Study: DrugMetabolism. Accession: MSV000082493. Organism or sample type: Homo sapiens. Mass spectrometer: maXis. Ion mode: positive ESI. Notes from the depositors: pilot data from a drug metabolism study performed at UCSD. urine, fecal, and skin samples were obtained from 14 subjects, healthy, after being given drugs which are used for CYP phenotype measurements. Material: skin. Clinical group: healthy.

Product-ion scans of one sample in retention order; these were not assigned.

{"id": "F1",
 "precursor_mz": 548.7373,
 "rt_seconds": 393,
 "mz": [81.0641,87.0383,99.0747,108.0803,115.0705,117.0857,135.0961,137.1044,157.1203,158.1209,159.1333,166.1262,175.1300,176.1325,195.1460,204.1534,233.1733,291.2187,337.1047,425.3055,483.3509,541.3972],
 "height": [6,15,22,100,32,48,5,39,14,5,8,21,57,12,7,15,38,8,13,6,6,6]}

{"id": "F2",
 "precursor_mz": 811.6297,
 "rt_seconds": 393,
 "mz": [87.0377,108.0794,115.0690,117.0865,137.1060,166.1221,175.1282,195.1450,233.1734,283.2607,291.2077,307.2625,447.2971,496.3281,621.4233,737.5009,795.5399,807.6046,808.6859,809.6165,809.6783,811.6275],
 "height": [5,5,3,7,3,4,6,5,5,4,3,8,3,3,2,2,3,3,3,10,4,100]}

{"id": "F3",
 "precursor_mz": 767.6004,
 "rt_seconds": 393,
 "mz": [99.0832,168.0494,175.1271,227.2001,283.2722,307.2595,308.2625,395.2837,443.3531,469.3558,475.6696,724.7452,763.5457,764.1899,764.5351,764.6764,764.8486,765.1879,765.4971,765.5469,765.5842,767.5994],
 "height": [2,2,3,6,2,11,2,2,2,2,2,2,2,7,10,2,6,4,2,7,7,100]}

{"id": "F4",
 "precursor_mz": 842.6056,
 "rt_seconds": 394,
 "mz": [117.0880,157.1196,175.1304,204.1490,215.1423,273.1865,331.2068,389.2507,445.2798,447.2940,505.3307,506.3466,563.3821,563.8986,621.4247,738.5002,796.5450,839.6599,840.1309,840.5776,840.6623,842.6040],
 "height": [13,9,14,11,13,13,13,9,10,11,15,9,14,9,18,10,10,100,10,13,51,19]}

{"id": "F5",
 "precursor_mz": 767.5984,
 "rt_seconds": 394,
 "mz": [115.0703,117.0851,149.0958,175.1351,227.1993,233.1687,257.2406,283.2666,291.2032,307.2604,308.2636,469.3569,737.5089,763.5274,763.5754,764.1906,764.5239,764.6583,764.8456,765.1979,765.5844,767.5997],
 "height": [1,1,1,2,5,1,1,5,2,16,1,1,1,1,1,5,5,5,2,4,6,100]}

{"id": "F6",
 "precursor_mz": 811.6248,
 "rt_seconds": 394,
 "mz": [87.0377,108.0812,115.0726,117.0853,137.1032,157.1185,166.1251,175.1291,195.1452,233.1705,253.1901,283.2615,291.2189,307.2629,308.2658,425.3104,563.3772,680.4676,807.6657,809.6102,809.6743,811.6271],
 "height": [5,7,4,8,4,5,3,9,3,5,3,6,4,7,3,3,3,3,4,20,3,100]}

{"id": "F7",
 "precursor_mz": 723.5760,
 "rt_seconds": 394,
 "mz": [101.0888,117.0851,175.1278,227.1982,228.2056,233.1749,307.2625,308.2753,359.2775,411.3650,495.2686,551.3149,552.3287,607.3942,608.3865,663.4511,664.4551,685.4452,720.5136,720.6180,721.5748,723.5745],
 "height": [3,9,6,17,7,3,20,5,5,6,5,5,6,6,6,18,9,4,4,4,9,100]}

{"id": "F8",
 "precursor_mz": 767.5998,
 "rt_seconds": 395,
 "mz": [117.0890,133.0780,159.1318,175.1263,227.1931,283.2355,283.2624,307.2605,315.2928,354.9451,384.3401,451.3203,763.8671,764.1922,764.5231,764.6507,764.8629,765.0458,765.5284,765.5842,765.6590,767.6008],
 "height": [2,1,1,1,4,1,5,14,1,1,1,1,1,9,8,4,8,1,3,8,3,100]}

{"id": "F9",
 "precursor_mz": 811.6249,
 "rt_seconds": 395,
 "mz": [87.0386,101.0891,108.0783,115.0686,117.0855,137.1010,157.0999,157.1154,166.1243,175.1294,186.1178,195.7983,215.1449,233.1724,283.2643,307.2539,456.3179,505.3367,808.6779,809.5059,809.6097,811.6245],
 "height": [4,5,3,8,9,3,4,5,4,9,3,3,3,8,5,3,3,4,3,3,23,100]}

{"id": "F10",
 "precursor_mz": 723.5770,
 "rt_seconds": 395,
 "mz": [117.0839,133.0921,157.0980,157.1210,166.1271,175.1305,195.8035,227.1989,228.2061,233.1745,233.2331,291.2213,307.2613,308.2677,495.2667,551.3228,607.4039,663.4642,664.4642,721.4767,721.5763,723.5753],
 "height": [8,4,5,3,3,6,2,10,6,3,3,3,15,4,4,4,7,13,6,4,9,100]}

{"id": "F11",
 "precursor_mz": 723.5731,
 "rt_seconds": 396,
 "mz": [101.0904,108.0804,117.0875,137.1046,227.1989,262.2544,283.2640,307.2635,308.2777,496.2706,546.5254,551.3383,552.3351,608.3885,663.4504,664.4542,685.4512,708.5678,720.5565,721.5024,721.5640,723.5765],
 "height": [3,3,6,4,8,3,2,16,3,3,2,2,3,3,13,6,2,4,2,4,11,100]}

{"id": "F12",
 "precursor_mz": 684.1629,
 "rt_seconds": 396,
 "mz": [87.0385,99.0755,101.0917,108.0810,115.0712,117.0859,137.1017,166.1249,175.1303,196.1456,233.1686,251.1824,307.2593,323.2514,337.1009,338.1123,349.2632,365.1363,366.1410,367.1415,680.5528,681.5470],
 "height": [24,58,27,100,30,79,37,76,68,21,36,29,85,22,37,38,22,38,68,54,35,35]}

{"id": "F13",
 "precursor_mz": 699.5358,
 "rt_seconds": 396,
 "mz": [108.0829,117.0926,157.1184,166.1363,167.1033,175.1304,215.1870,216.1404,233.1702,248.1663,305.1887,317.2393,409.2695,447.2970,467.3274,516.8657,525.8599,563.3805,583.4068,696.4136,697.5512,699.5376],
 "height": [6,6,6,5,5,5,4,4,5,5,7,4,6,5,10,6,5,4,5,4,17,100]}

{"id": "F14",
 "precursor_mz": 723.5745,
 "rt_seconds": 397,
 "mz": [87.0371,108.0811,115.0720,117.0854,133.0808,175.1297,227.1965,228.2022,233.1729,291.2113,307.2625,308.2684,495.2660,546.5245,607.3844,663.4510,664.4642,703.6072,720.5487,721.5648,721.6321,723.5748],
 "height": [2,2,3,5,2,3,7,2,2,4,16,3,5,2,4,13,5,2,3,10,3,100]}

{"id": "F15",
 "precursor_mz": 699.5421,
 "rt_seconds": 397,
 "mz": [108.0790,118.0862,157.1001,175.1303,215.1443,247.8305,248.1682,267.1714,302.2442,305.8620,307.2642,312.2195,350.1579,409.2648,428.7832,447.2923,487.8066,496.3319,524.8479,525.3572,697.5635,699.5388],
 "height": [8,5,6,8,11,7,5,11,5,9,6,5,5,8,5,5,5,6,5,5,7,100]}

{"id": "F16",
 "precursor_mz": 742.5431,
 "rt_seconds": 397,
 "mz": [87.0373,99.0750,101.0876,108.0820,115.0681,117.0877,137.1021,157.1195,166.1261,173.1128,175.1300,176.1353,233.1721,291.2146,321.2385,323.2513,349.2559,425.3090,663.2049,680.4562,739.5656,740.5670],
 "height": [14,12,16,10,15,100,38,12,29,11,52,13,32,16,11,18,14,11,10,13,20,11]}

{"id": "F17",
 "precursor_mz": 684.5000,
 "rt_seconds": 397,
 "mz": [87.0387,99.0742,101.0902,108.0802,115.0716,117.0859,137.1024,157.1180,166.1246,175.1290,195.1451,204.1542,233.1718,234.1751,291.2132,307.2642,308.2661,365.1343,366.1475,367.1409,408.2949,681.5582],
 "height": [32,33,22,39,40,100,32,27,23,51,20,20,53,19,21,90,18,30,25,25,14,40]}

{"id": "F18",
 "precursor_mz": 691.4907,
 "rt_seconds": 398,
 "mz": [99.0762,101.0908,108.0810,115.0716,117.0846,137.1012,157.1181,166.1255,175.1326,186.1213,195.1479,195.7986,204.1537,215.1438,227.1927,233.1731,244.1637,273.1855,349.2556,407.3001,622.4266,689.5405],
 "height": [40,18,64,31,100,28,25,93,64,44,34,35,30,37,18,70,41,31,17,19,20,24]}

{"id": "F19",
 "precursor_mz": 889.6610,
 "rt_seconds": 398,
 "mz": [87.0375,101.0908,115.0701,137.1064,151.1071,181.1195,233.1791,233.2248,262.1823,302.2069,329.2761,331.2311,355.0701,389.2484,447.2989,480.3651,621.4219,829.5181,885.6903,886.6636,887.6653,889.6622],
 "height": [5,5,6,4,5,3,3,4,4,4,4,3,4,4,4,3,3,4,6,4,4,100]}

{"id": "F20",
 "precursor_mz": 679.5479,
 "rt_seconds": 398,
 "mz": [99.0749,108.0823,175.1295,227.1978,233.1723,307.2618,337.1040,338.1105,365.1361,366.1376,367.1472,677.5311,679.5489],
 "height": [4,6,6,6,6,10,48,7,100,21,4,5,28]}

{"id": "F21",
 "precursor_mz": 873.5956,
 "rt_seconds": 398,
 "mz": [99.0761,115.0730,133.0825,157.1044,215.1488,227.2023,233.1773,253.1920,273.1758,309.2668,323.2622,325.2627,471.2595,817.7217,869.6212,869.6585,870.1216,870.6682,871.1069,871.6204,871.6981,873.6002],
 "height": [11,11,9,11,6,7,14,6,5,6,6,6,6,5,10,22,7,8,6,16,13,100]}

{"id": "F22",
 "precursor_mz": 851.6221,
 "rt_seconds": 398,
 "mz": [99.0754,108.0807,115.0723,117.0854,137.1019,157.1185,159.1367,166.1227,175.1303,195.1445,204.1503,215.1582,224.1632,233.1717,262.1929,291.2158,320.2325,320.7443,349.2560,847.6392,848.6379,848.6707],
 "height": [27,23,66,72,61,71,24,31,98,29,46,22,28,100,70,50,21,21,33,43,21,23]}

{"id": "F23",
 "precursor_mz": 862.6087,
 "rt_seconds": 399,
 "mz": [99.0744,115.0706,117.0885,157.1167,175.1315,186.1214,215.1446,243.1564,244.1626,273.1863,301.2056,302.2053,331.7278,447.2905,476.3351,505.3335,561.3634,563.3748,621.4175,679.4592,795.5506,859.0772],
 "height": [25,49,38,32,72,71,58,36,60,34,28,100,28,53,27,43,26,56,30,30,31,61]}

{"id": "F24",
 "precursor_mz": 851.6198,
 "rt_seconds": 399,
 "mz": [87.0386,99.0755,101.0916,108.0808,115.0701,117.0857,137.1035,157.1187,166.1244,175.1300,195.1465,204.1503,224.1694,233.1738,234.1747,262.1947,291.2145,300.2197,320.2375,349.2565,465.3381,847.6382],
 "height": [27,27,34,76,32,81,45,34,21,90,24,66,20,100,20,61,49,19,25,22,20,24]}

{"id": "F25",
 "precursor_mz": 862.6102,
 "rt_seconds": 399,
 "mz": [99.0757,115.0690,117.0872,175.1309,214.1340,215.1430,233.1727,244.1641,273.1844,302.2086,302.7126,331.2370,389.2673,447.2972,505.3282,563.3736,679.4577,737.5023,795.5421,858.5796,859.0733,859.5879],
 "height": [59,51,65,82,40,54,63,53,90,49,37,33,35,52,33,56,41,36,45,44,100,48]}

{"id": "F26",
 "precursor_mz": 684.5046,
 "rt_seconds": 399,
 "mz": [87.0377,101.0894,115.0704,117.0861,137.1015,157.1193,166.1241,175.1291,176.1309,204.1465,233.1749,262.1947,291.2037,307.2617,308.2660,309.2636,338.1078,349.2612,366.1382,367.1393,681.5514,682.5571],
 "height": [18,17,28,83,24,13,24,65,12,9,45,18,9,100,20,11,10,14,22,31,41,11]}

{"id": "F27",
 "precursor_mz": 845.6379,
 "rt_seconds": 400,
 "mz": [99.0740,108.0797,115.0683,117.0858,118.0902,166.1226,173.1152,175.1316,195.1436,200.1189,227.1973,228.1970,233.1696,307.2728,337.0995,425.3218,841.6694,842.6295,842.6782,843.5987,843.6802,845.6329],
 "height": [6,6,3,6,4,3,3,8,4,4,5,3,5,3,3,3,6,6,5,2,2,100]}

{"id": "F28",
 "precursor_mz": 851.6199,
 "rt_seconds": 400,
 "mz": [87.0377,99.0737,101.0926,108.0802,115.0700,117.0861,137.1028,157.1199,166.1238,175.1292,195.1489,204.1516,233.1738,262.1931,291.2154,320.2375,349.2583,367.2693,407.2985,483.3483,541.3958,847.6379],
 "height": [12,12,18,34,29,83,23,21,12,79,17,62,100,50,57,19,20,13,12,13,13,20]}

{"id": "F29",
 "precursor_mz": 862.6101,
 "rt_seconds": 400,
 "mz": [99.0742,115.0709,117.0857,175.1291,186.1217,215.1444,233.1723,244.1640,273.1852,302.2052,389.2495,445.2752,447.2927,505.3341,563.3799,621.4146,679.4639,737.5043,795.5449,858.5732,859.0817,859.5733],
 "height": [32,31,56,50,82,100,63,76,59,45,30,32,41,33,32,47,46,33,32,34,54,49]}

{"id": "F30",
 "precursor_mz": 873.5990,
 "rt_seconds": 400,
 "mz": [117.0859,175.1281,224.1638,244.1643,273.1843,291.2201,302.7065,447.2908,503.3005,506.3385,563.3772,679.4519,739.4891,740.9472,864.1027,869.6716,870.6732,871.0748,871.1317,871.6199,871.6810,873.6004],
 "height": [3,3,2,4,2,2,1,2,1,2,2,2,1,2,1,5,4,1,5,8,2,100]}

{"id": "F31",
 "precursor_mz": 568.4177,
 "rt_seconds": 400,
 "mz": [87.0359,99.0758,108.0811,115.0708,117.0860,118.0894,137.1027,166.1242,175.1273,204.1604,211.1578,233.1722,255.2141,282.2831,291.2147,299.2990,309.2334,327.3354,395.3848,456.2640,565.5599,566.5652],
 "height": [29,17,100,17,52,8,37,11,67,7,7,36,7,9,23,9,11,11,8,8,9,8]}

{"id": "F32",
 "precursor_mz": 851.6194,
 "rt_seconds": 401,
 "mz": [87.0373,99.0755,101.0908,108.0797,115.0699,117.0862,137.1035,157.1190,166.1239,175.1304,176.1338,195.1442,204.1509,224.1661,231.1555,233.1730,262.1940,291.2141,291.7164,320.2381,349.2563,483.3495],
 "height": [24,21,25,36,29,71,21,24,35,85,13,16,37,20,12,100,43,45,14,18,20,14]}

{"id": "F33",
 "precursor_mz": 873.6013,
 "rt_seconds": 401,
 "mz": [81.0220,101.0909,157.1185,175.1289,186.1205,271.7110,273.1953,302.2069,448.2917,505.3418,563.3738,621.4202,679.4833,737.5046,795.5387,863.1203,869.6675,870.6164,870.7136,871.1188,871.6249,873.6022],
 "height": [2,2,2,2,2,1,2,2,1,1,2,2,2,1,2,2,2,2,3,6,6,100]}

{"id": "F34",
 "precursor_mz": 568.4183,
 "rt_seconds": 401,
 "mz": [87.0383,99.0765,108.0807,115.0724,117.0857,118.0896,133.0852,137.1033,157.1173,166.1239,175.1281,204.1459,233.1748,282.2790,309.2202,349.2632,426.3175,483.3595,565.4824,565.5657,566.5698,566.6155],
 "height": [24,22,89,9,100,12,7,45,10,25,32,12,24,20,8,10,8,8,9,9,9,7]}

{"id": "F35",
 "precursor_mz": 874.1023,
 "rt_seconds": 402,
 "mz": [117.0876,175.1317,186.1187,233.1722,244.1610,360.2487,389.2464,418.2966,447.2890,505.3388,563.3882,621.4199,679.4639,680.4788,737.5084,863.1102,870.6323,871.1229,871.6260,872.1327,872.5914,874.1041],
 "height": [2,2,1,1,2,1,1,1,1,2,2,1,1,1,2,1,2,12,9,5,12,100]}

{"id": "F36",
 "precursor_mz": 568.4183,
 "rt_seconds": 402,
 "mz": [87.0373,99.0735,100.0796,101.0894,108.0801,115.0708,117.0854,137.1023,157.1190,159.1361,166.1242,175.1319,176.1388,195.1490,204.1487,233.1732,262.1960,291.2144,367.2697,483.3530,565.5626,566.5682],
 "height": [10,25,9,14,81,20,100,93,28,12,26,51,12,15,10,47,17,10,15,14,12,11]}

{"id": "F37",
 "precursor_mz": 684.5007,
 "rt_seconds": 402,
 "mz": [87.0377,99.0753,101.0890,108.0827,115.0697,117.0869,133.0805,137.1007,157.1188,159.1322,166.1194,175.1283,233.1729,262.1968,291.2161,307.2625,365.1348,366.1399,367.1491,680.5509,681.5614,682.5853],
 "height": [14,13,23,48,47,100,13,33,16,15,17,67,50,13,26,33,20,24,13,21,32,14]}

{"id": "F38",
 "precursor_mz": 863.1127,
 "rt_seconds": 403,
 "mz": [99.0751,101.0908,115.0700,117.0849,157.1031,157.1153,175.1309,186.1213,215.1443,233.1705,244.1633,273.1856,302.2068,331.2271,389.2545,447.2991,505.3394,563.3762,621.4199,679.4646,737.5084,859.0783],
 "height": [33,49,31,85,34,38,70,83,95,34,100,80,80,59,39,41,57,40,46,57,48,43]}

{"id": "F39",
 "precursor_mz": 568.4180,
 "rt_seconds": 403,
 "mz": [87.0381,99.0750,108.0809,115.0708,117.0863,118.0901,137.1019,157.1185,166.1263,175.1295,204.1499,224.1651,233.1736,234.1761,291.2159,309.2250,310.3032,327.3408,349.2624,411.3675,412.3594,565.5709],
 "height": [15,15,68,17,100,7,50,25,20,89,7,9,60,10,19,9,8,8,7,15,8,14]}

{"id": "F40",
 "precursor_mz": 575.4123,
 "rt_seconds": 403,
 "mz": [81.0252,99.0738,108.0814,115.0680,117.0875,137.1033,166.1278,175.1317,186.1217,193.7699,195.1416,195.7986,196.1343,215.1464,233.1755,337.1075,389.2498,412.3625,425.3094,447.2918,573.4333,575.4051],
 "height": [25,32,100,44,69,37,55,41,35,23,21,38,24,42,70,28,26,70,25,41,22,54]}

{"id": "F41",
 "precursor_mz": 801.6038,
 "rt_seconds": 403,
 "mz": [87.0371,101.0895,108.0828,115.0704,117.0843,157.1158,166.1264,173.1142,175.1285,228.2025,231.1585,233.1723,283.2623,291.2165,425.3080,495.7985,797.6133,798.6462,799.5447,799.5820,799.6349,801.6071],
 "height": [4,9,5,7,11,6,6,3,19,4,2,13,2,5,3,2,5,6,3,3,3,100]}

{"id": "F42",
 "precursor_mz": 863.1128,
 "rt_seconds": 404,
 "mz": [99.0741,101.0912,117.0858,157.1190,175.1310,186.1206,215.1434,233.1711,244.1645,273.1855,302.2086,302.7079,331.2267,360.2498,389.2581,447.2940,505.3346,563.3785,621.4190,679.4579,737.4984,859.5798],
 "height": [34,38,54,45,61,70,80,51,90,100,70,32,45,40,52,56,52,41,48,43,43,34]}

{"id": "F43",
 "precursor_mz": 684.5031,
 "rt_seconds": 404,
 "mz": [99.0744,101.0921,108.0808,115.0708,117.0866,137.1000,166.1264,175.1306,176.1327,233.1735,234.1787,307.2639,325.2739,337.1074,365.1319,366.1378,367.1414,407.3000,425.3155,680.5439,681.5529,682.5765],
 "height": [32,14,76,29,90,29,23,100,18,54,13,41,12,17,23,29,21,12,13,17,25,20]}

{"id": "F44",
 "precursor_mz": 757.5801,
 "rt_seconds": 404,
 "mz": [108.0777,117.0871,166.1268,186.1233,227.2008,228.2020,233.1746,267.1719,283.2593,323.2548,325.8810,344.9024,380.2425,438.2781,525.8618,554.3812,563.3833,564.3727,753.6186,754.6293,755.5928,757.5785],
 "height": [2,4,2,2,4,2,2,2,2,4,3,2,4,2,3,3,2,2,2,3,6,100]}

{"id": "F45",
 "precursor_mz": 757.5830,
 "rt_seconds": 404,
 "mz": [99.0748,117.0870,166.1227,175.1288,186.1228,195.1485,215.1432,227.2009,233.1755,267.1763,306.2076,364.2476,409.2740,445.2368,467.3081,505.3329,525.3514,753.5901,753.6182,754.5936,755.6185,757.5789],
 "height": [3,5,2,6,4,2,3,3,4,3,2,3,3,2,2,3,2,3,3,2,4,100]}

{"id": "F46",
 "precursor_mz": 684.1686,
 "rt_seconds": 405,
 "mz": [87.0366,99.0748,108.0808,115.0703,117.0857,137.1026,166.1278,175.1286,204.1514,233.1706,234.1756,291.2221,307.2663,337.1032,365.1333,366.1406,367.1409,367.2646,483.3467,680.5518,681.5541,682.5486],
 "height": [25,26,43,35,98,48,21,100,16,66,13,20,21,15,12,38,20,20,15,60,49,12]}

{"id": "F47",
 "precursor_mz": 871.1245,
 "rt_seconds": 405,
 "mz": [118.0913,157.0984,175.1292,186.1203,215.1417,215.1635,273.1835,302.2047,329.1898,331.2336,387.2312,447.3003,505.3279,563.3723,621.4236,622.4263,623.4157,679.4599,738.5224,795.5414,796.5423,871.1263],
 "height": [18,16,25,28,23,18,25,35,17,19,16,24,22,25,27,17,18,22,17,20,18,100]}

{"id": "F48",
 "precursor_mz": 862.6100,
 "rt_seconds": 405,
 "mz": [101.0908,117.0866,157.0998,157.1209,175.1307,186.1228,215.1423,233.1729,244.1643,273.1857,302.2087,302.7080,331.2257,389.2650,447.2958,505.3359,563.3790,621.4200,622.4206,679.4572,737.5001,795.5329],
 "height": [31,42,39,30,66,94,95,35,98,100,66,32,44,34,42,46,48,47,28,43,58,31]}

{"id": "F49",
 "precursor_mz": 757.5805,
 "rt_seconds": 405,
 "mz": [137.1034,175.1287,186.1181,228.2056,233.1727,244.1617,305.8615,313.2226,323.2567,380.2462,438.2914,445.2386,447.2928,496.3263,506.3339,516.8435,525.3521,632.4250,679.4584,753.6239,754.6308,757.5807],
 "height": [2,2,3,3,6,4,2,2,4,2,2,2,2,2,2,2,2,2,2,3,3,100]}

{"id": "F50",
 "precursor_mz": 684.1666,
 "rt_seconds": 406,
 "mz": [87.0384,99.0747,108.0805,115.0694,117.0875,137.1025,157.1183,166.1263,175.1288,176.1332,195.1458,204.1515,224.1642,233.1727,291.2130,307.2605,337.1016,349.2541,365.1395,366.1393,680.5462,681.5558],
 "height": [20,22,57,20,100,32,23,23,75,10,17,20,13,77,14,12,12,11,16,33,20,36]}

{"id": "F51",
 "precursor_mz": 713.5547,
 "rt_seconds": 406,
 "mz": [87.0384,99.0734,137.1042,175.1294,186.1274,215.1441,224.1647,233.1841,247.8294,253.1881,323.2491,337.1041,505.3497,621.4078,679.4280,679.4619,710.4512,710.5850,710.8100,711.4711,711.5747,713.5566],
 "height": [2,6,3,4,3,2,3,2,2,3,2,2,2,2,2,2,2,5,3,4,10,100]}

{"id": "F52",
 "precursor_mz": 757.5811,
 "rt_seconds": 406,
 "mz": [117.0857,157.1208,175.1309,186.1219,233.1773,291.2163,342.2189,380.2372,409.7752,438.2926,438.7729,445.2342,466.3019,467.3054,467.8201,496.3266,505.3317,554.3719,679.4418,753.5962,754.5898,757.5795],
 "height": [4,2,2,4,2,2,4,2,3,6,2,3,2,2,2,4,2,3,2,3,5,100]}

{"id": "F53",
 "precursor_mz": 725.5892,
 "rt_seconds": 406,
 "mz": [117.0858,117.9578,160.1349,175.1304,233.1743,279.1501,283.2568,293.7263,309.2856,383.1384,439.2021,495.2661,496.2748,551.3332,607.3931,663.4578,664.4518,721.5513,722.5589,723.3731,723.5692,725.5908],
 "height": [3,2,2,5,4,2,2,3,3,2,3,8,2,5,4,5,8,7,8,2,27,100]}

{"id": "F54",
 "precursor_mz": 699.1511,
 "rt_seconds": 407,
 "mz": [101.0923,117.0836,175.1298,186.1224,215.1436,233.1739,244.1626,267.1768,283.2642,323.2498,351.2286,380.2470,389.2476,400.2661,409.2625,438.2943,468.3162,496.3300,505.3334,525.3455,563.3701,697.5548],
 "height": [24,30,19,32,21,21,39,26,100,51,20,25,20,18,36,27,19,51,41,21,23,25]}

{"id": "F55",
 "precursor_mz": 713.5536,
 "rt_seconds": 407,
 "mz": [99.0722,108.0798,115.0740,117.0856,133.0792,175.1305,197.1065,227.2008,228.2138,233.1705,235.1542,244.1662,273.1848,323.2529,505.3347,709.5849,710.4588,710.5659,710.6013,710.7991,711.5823,713.5544],
 "height": [1,2,1,2,1,3,2,2,1,2,2,1,3,2,1,3,2,2,1,2,7,100]}

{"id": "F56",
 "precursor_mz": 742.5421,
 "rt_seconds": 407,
 "mz": [99.0734,101.0893,108.0808,115.0704,117.0862,137.1032,157.1182,159.1293,166.1258,175.1294,176.1289,195.1477,204.1523,233.1756,234.1729,283.2605,291.2169,292.2224,323.2507,483.3613,541.4014,739.5912],
 "height": [11,9,39,24,100,40,30,13,23,99,18,30,11,48,15,16,38,10,12,20,9,16]}

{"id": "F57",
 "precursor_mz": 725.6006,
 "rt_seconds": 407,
 "mz": [99.0724,108.0835,117.0892,175.1300,233.1719,283.2632,309.2747,439.1941,455.2594,495.2830,551.3348,607.3871,608.4042,663.4584,664.4485,685.4469,699.4011,706.1600,721.5688,722.5540,723.3383,723.5714],
 "height": [10,19,14,23,12,9,9,15,9,13,14,33,25,56,28,11,10,9,21,36,9,100]}

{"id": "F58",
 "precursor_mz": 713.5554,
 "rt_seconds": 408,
 "mz": [117.0840,137.0995,166.1282,173.1171,175.1301,227.2002,233.1733,236.1619,243.1558,291.2142,366.1564,505.3401,679.4650,709.5414,709.6025,710.1328,710.4717,710.6105,711.4699,711.5742,711.8179,713.5546],
 "height": [2,1,1,1,3,3,4,1,2,2,1,2,2,2,2,2,3,1,1,8,2,100]}

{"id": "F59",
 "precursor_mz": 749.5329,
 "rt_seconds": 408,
 "mz": [101.0912,108.0803,115.0688,117.0863,137.1048,157.1231,166.1238,175.1304,195.1442,215.1419,224.1701,227.2001,233.1756,234.1742,262.1950,283.2610,291.2124,309.2745,425.3054,447.2835,621.4250,747.6648],
 "height": [18,18,21,42,35,28,39,80,20,26,20,100,35,28,21,38,19,24,19,23,18,18]}

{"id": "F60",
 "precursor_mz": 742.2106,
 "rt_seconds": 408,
 "mz": [87.0379,99.0754,108.0799,115.0694,117.0862,137.1025,157.1193,166.1245,173.1131,175.1293,176.1333,195.1458,204.1503,233.1731,234.1751,253.1908,291.2144,349.2593,542.3915,738.5939,739.5819,740.5687],
 "height": [13,29,19,26,83,20,10,27,8,100,10,13,7,43,10,6,23,9,10,10,11,7]}
